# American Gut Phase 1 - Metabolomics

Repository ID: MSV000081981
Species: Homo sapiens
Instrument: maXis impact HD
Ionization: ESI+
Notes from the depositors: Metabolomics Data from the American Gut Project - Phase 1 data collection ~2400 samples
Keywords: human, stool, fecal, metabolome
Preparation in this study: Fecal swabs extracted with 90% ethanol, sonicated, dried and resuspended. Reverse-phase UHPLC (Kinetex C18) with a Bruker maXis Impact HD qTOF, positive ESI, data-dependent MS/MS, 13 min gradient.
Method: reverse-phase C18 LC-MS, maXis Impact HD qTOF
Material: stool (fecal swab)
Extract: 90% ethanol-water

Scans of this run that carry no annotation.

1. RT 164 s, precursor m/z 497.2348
mz = [437.2352, 438.2391, 495.2403, 497.2362]
rel_int = [12, 2, 100, 39]

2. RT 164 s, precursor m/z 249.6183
mz = [139.0509, 145.0168, 161.0633, 162.0663, 163.0263, 174.0701, 181.0341, 183.0765, 189.0425, 190.0470, 191.0491, 196.0832, 205.0907, 207.0532, 208.0566, 218.0987, 227.1024, 233.0692, 234.0736]
rel_int = [18, 33, 38, 5, 27, 8, 5, 44, 51, 6, 5, 9, 58, 27, 6, 6, 100, 71, 4]

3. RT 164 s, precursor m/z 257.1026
mz = [125.0240, 138.0312, 145.0160, 147.0398, 152.0598, 154.0556, 160.0417, 161.0638, 168.0531, 174.0719, 178.9967, 182.0596, 183.0762, 204.0707, 205.0121, 205.0873, 218.0948, 227.1044, 233.0670, 235.0907, 249.0423, 257.1031]
rel_int = [11, 49, 14, 19, 20, 10, 34, 22, 10, 14, 13, 21, 22, 10, 19, 33, 14, 18, 15, 20, 16, 100]

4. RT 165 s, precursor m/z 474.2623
mz = [87.0427, 89.0584, 103.0378, 104.0402, 131.0689, 133.0848, 134.0881, 147.0640, 163.0967, 175.0949, 177.1106, 191.0909, 207.1211, 221.1362, 235.1162, 265.1631, 279.1439, 415.2544, 427.2529, 459.2799, 460.2821, 474.2593]
rel_int = [13, 73, 51, 4, 9, 86, 5, 11, 4, 4, 43, 8, 4, 12, 10, 6, 3, 4, 5, 100, 14, 8]

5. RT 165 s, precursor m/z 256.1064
mz = [126.0424, 138.0322, 139.0513, 146.0422, 147.0361, 152.0600, 155.0456, 159.0488, 160.0392, 161.0642, 168.0564, 174.0717, 181.0635, 183.0761, 196.0829, 205.0915, 207.0505, 212.0764, 227.1042, 234.0931, 251.0800, 256.1066]
rel_int = [4, 5, 7, 7, 5, 7, 4, 8, 4, 17, 6, 6, 6, 18, 4, 14, 5, 3, 7, 4, 3, 100]

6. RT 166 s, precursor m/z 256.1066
mz = [133.0138, 139.0503, 145.0147, 146.0396, 147.0375, 152.0586, 159.0470, 160.9906, 161.0627, 168.0528, 174.0708, 181.0637, 183.0776, 196.0843, 203.0748, 205.0907, 207.0524, 225.0849, 227.1051, 233.0727, 234.0975, 256.1072]
rel_int = [4, 12, 6, 9, 5, 4, 6, 4, 16, 7, 10, 4, 20, 7, 7, 30, 11, 4, 14, 7, 5, 100]

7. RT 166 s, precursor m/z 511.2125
mz = [189.0439, 233.0695, 393.2094, 451.2135, 452.2247, 509.2212, 511.2134]
rel_int = [2, 2, 5, 23, 4, 100, 90]

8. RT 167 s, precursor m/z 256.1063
mz = [139.0520, 145.0154, 145.0558, 146.0393, 152.0605, 159.0431, 160.0464, 160.9368, 161.0656, 168.0551, 174.0715, 178.9823, 183.0794, 197.0579, 205.0945, 207.0542, 221.0748, 227.1037, 233.0676, 234.0910, 234.1159, 256.1073]
rel_int = [8, 6, 6, 9, 8, 7, 5, 5, 17, 15, 17, 5, 9, 5, 15, 6, 9, 8, 4, 6, 5, 100]

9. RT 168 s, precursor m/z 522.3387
mz = [87.0434, 89.0586, 90.0618, 131.0682, 133.0851, 134.0879, 177.1113, 221.1359, 265.1646, 271.1293, 309.1898, 415.2526, 459.2799, 503.3062, 504.3096, 505.3104, 520.3326, 522.3385]
rel_int = [3, 43, 3, 2, 45, 3, 21, 8, 4, 8, 4, 2, 3, 100, 23, 5, 88, 6]

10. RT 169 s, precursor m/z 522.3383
mz = [87.0429, 89.0584, 90.0619, 131.0689, 133.0849, 134.0883, 177.1110, 221.1369, 265.1623, 271.1300, 309.1915, 353.2143, 415.2525, 459.2798, 503.3066, 504.3094, 505.3092, 520.3323, 522.3397]
rel_int = [4, 48, 2, 2, 48, 3, 24, 7, 4, 9, 4, 2, 2, 4, 100, 20, 5, 84, 5]

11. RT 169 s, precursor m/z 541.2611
mz = [481.2602, 482.2674, 539.2668, 541.2618]
rel_int = [10, 2, 52, 100]

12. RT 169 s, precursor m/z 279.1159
mz = [86.0970, 89.0578, 138.0325, 147.0376, 160.0433, 160.9909, 161.0465, 178.9998, 182.0578, 203.0002, 204.0738, 205.0144, 206.0157, 207.0286, 226.0807, 235.0890, 248.1015, 249.0395, 249.1106, 257.1062, 275.0572, 279.1158]
rel_int = [17, 15, 61, 36, 30, 8, 6, 19, 7, 10, 25, 31, 6, 11, 7, 10, 12, 30, 6, 19, 7, 100]
